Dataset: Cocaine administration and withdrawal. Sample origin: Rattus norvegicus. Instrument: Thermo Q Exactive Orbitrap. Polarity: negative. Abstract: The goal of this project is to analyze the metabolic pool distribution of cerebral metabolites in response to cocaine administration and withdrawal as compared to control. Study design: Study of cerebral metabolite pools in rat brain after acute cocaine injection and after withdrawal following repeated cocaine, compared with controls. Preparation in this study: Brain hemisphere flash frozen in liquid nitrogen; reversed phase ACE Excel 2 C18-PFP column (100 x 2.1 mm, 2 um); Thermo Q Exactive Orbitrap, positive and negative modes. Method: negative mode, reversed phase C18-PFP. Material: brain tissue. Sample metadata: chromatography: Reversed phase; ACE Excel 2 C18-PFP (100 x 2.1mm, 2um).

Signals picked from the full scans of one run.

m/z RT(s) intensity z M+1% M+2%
660.3 133 6.5e3 - - -
249.1 133 6.3e3 - - -
724.4 133 6.0e3 - - -
773.2 133 5.2e3 - - -
830.1 134 2.4e4 1 26 -
297.1 134 1.4e4 - - -
653.9 134 1.1e4 - - -
737.2 135 6.4e3 1 51 -
777.2 135 5.4e3 - - -
417.2 135 1.8e4 - - -
714.0 135 1.8e4 1 31 -
458.2 135 1.3e4 - - -
712.2 135 1.2e4 - - -
378.2 135 1.2e4 - - -
735.1 135 8.2e3 - - -
461.2 135 7.4e3 - - -
795.0 135 7.4e3 1 65 -
584.1 135 7.1e3 - - -
583.1 135 6.0e3 - - -
833.1 135 5.6e3 - - -
419.2 135 5.5e3 - - -
396.2 136 1.1e4 - - -
227.1 136 7.3e3 - - -
940.8 136 6.5e3 - - -
367.1 136 1.8e4 1 20 15
782.5 136 1.1e4 - - -
380.2 136 6.9e3 1 24 -
607.3 136 6.6e3 - - -
414.2 136 5.9e3 - - -
893.1 136 5.6e3 - - -
455.2 136 1.9e4 1 21 10
606.2 136 7.7e3 - - -
282.2 137 2.5e4 - - -
608.0 137 1.1e4 1 41 22
500.0 137 1.1e4 - - -
271.2 137 1.1e4 - - -
641.2 137 7.3e3 1 41 -
411.2 137 7.0e3 - - -
352.2 137 6.9e3 - - -
326.2 137 6.2e3 - - -
543.1 137 5.7e3 - - -
172.1 137 3.0e4 - - -
192.1 137 2.3e4 - - -
521.2 137 7.7e3 - - -
862.7 137 6.4e3 - - -
423.2 138 2.0e4 1 26 -
784.2 138 1.8e4 1 53 -
806.3 138 9.0e3 1 69 -
863.0 138 8.7e3 - - -
450.3 138 1.8e4 1 27 9
384.2 138 8.5e3 1 42 19
932.0 138 6.2e3 1 59 -
389.1 139 7.2e3 - - -
425.3 139 6.6e3 - - -
827.3 139 6.3e3 1 47 -
826.2 139 6.2e3 - - -
831.1 139 5.2e3 - - -
817.3 139 5.2e3 - - -
815.5 139 2.0e4 - - -
835.3 139 1.0e4 - - -
831.7 139 8.5e3 - - -
511.1 139 7.6e3 - - -
906.9 139 6.5e3 - - -
299.1 140 9.0e3 - - -
417.2 140 8.8e3 - - -
550.2 140 7.7e3 1 48 -
506.2 140 7.3e3 1 46 -
847.2 140 5.2e3 - - -
680.0 140 5.1e3 - - -
416.1 140 1.0e4 - - -
358.1 141 1.3e4 - - -
398.2 141 8.2e3 - - -
617.1 141 6.8e3 1 55 -
253.1 141 5.8e3 - - -
258.2 141 2.1e4 1 16 7
233.1 141 7.5e3 - - -
972.4 142 6.2e3 - - -
393.2 142 1.3e4 - - -
221.1 142 7.2e3 - - -
821.3 142 5.7e3 - - -
801.6 143 1.8e4 1 29 -
971.7 143 9.7e3 1 70 -
373.2 143 8.6e3 - - -
394.2 143 6.1e3 - - -
666.2 143 6.0e3 1 59 -
668.2 143 5.5e3 - - -
122.0 143 3.7e4 1 7 -
248.0 143 2.2e4 - - -
326.1 143 1.3e4 - - -
468.1 143 9.6e3 1 36 30
308.1 143 7.1e3 1 26 -
284.2 143 5.9e3 - - -
204.1 143 5.2e3 - - -
389.1 143 3.5e4 1 17 9
492.2 143 2.1e4 1 25 -
765.4 143 1.8e4 - - -
330.2 143 9.1e3 - - -
272.1 143 7.0e3 - - -
310.2 143 5.7e3 - - -
919.8 143 5.3e3 - - -
325.1 144 1.5e4 - - -
466.2 144 1.3e4 1 34 -
383.3 144 1.1e4 - - -
766.1 144 1.0e4 1 33 -
222.0 144 6.4e3 - - -
484.1 144 6.3e3 - - -
812.4 144 5.6e3 - - -
572.1 144 1.1e4 1 43 -
178.1 144 7.0e3 - - -
535.3 144 7.0e3 - - -
465.1 144 6.6e3 - - -
729.1 144 6.1e3 - - -
802.3 144 6.1e3 - - -
827.6 144 5.2e3 - - -
269.1 145 3.4e4 1 19 -
354.3 145 1.0e4 - - -
458.2 145 7.7e3 - - -
862.0 145 5.6e3 - - -
851.3 145 2.0e4 1 34 18
463.3 145 5.5e3 - - -
370.2 146 1.5e4 1 23 -
795.4 146 9.7e3 - - -
260.1 146 2.0e4 - - -
580.1 147 1.1e4 1 28 -
314.1 147 9.7e3 - - -
327.1 147 7.3e3 - - -
315.1 147 5.6e3 - - -
207.1 147 5.4e3 - - -
822.1 147 5.3e3 1 61 -
879.5 147 1.3e4 1 61 -
279.2 147 1.0e4 - - -
881.0 147 8.7e3 - - -
249.1 147 6.8e3 - - -
486.1 147 5.9e3 - - -
288.2 147 5.9e3 - - -
485.2 147 5.0e3 - - -
523.1 148 9.6e3 - - -
275.2 148 2.3e4 - - -
839.2 148 7.4e3 - - -
283.2 148 6.4e3 - - -
549.2 148 6.4e3 - - -
468.1 148 6.2e3 - - -
578.2 148 5.6e3 - - -
223.2 148 5.2e3 - - -
222.1 149 1.8e4 - - -
446.1 149 1.4e4 - - -
227.2 149 8.3e3 - - -
297.1 149 8.8e3 - - -
916.0 149 6.6e3 - - -
883.8 149 6.6e3 - - -
206.1 150 1.1e4 - - -
657.3 150 8.2e3 - - -
417.3 150 6.7e3 - - -
658.3 150 5.8e3 1 49 -
351.1 150 5.3e3 - - -
410.2 150 5.9e3 - - -
862.8 151 1.0e4 - - -
912.5 151 1.4e4 1 41 -
884.4 151 1.1e4 1 42 -
380.2 151 9.6e3 - - -
895.4 151 5.2e3 - - -
245.2 152 1.5e4 - - -
995.9 152 1.1e4 - - -
834.1 152 8.6e3 1 71 -
450.2 152 7.8e3 - - -
833.3 152 6.4e3 - - -
748.4 152 5.4e3 - - -
955.0 152 1.5e4 - - -
953.9 152 8.9e3 - - -
965.3 152 7.7e3 1 80 -
856.5 152 5.9e3 1 67 -
954.4 153 1.1e4 - - -
975.8 153 5.4e3 - - -
126.1 153 1.7e4 - - -
578.2 153 9.9e3 1 51 -
221.1 153 7.6e3 - - -
549.2 154 6.8e3 - - -
214.1 154 6.5e3 - - -
989.3 154 5.8e3 - - -
576.2 155 2.4e4 1 35 -
389.2 155 1.1e4 - - -
427.3 155 8.1e3 - - -
598.2 155 7.8e3 1 41 -
989.9 155 7.4e3 1 63 -
915.3 155 7.2e3 - - -
309.1 155 3.6e4 1 23 8
215.2 155 1.8e4 - - -
372.2 155 1.1e4 - - -
259.1 155 8.7e3 - - -
115.1 156 9.9e3 - - -
302.1 156 8.6e3 - - -
790.1 156 8.3e3 - - -
265.2 156 7.5e3 1 26 -
373.2 156 7.3e3 - - -
811.3 156 6.0e3 - - -
840.1 156 5.7e3 - - -
453.3 156 5.4e3 - - -
436.2 157 1.7e4 1 28 -
851.1 157 8.8e3 1 57 -
873.2 157 5.2e3 1 61 -
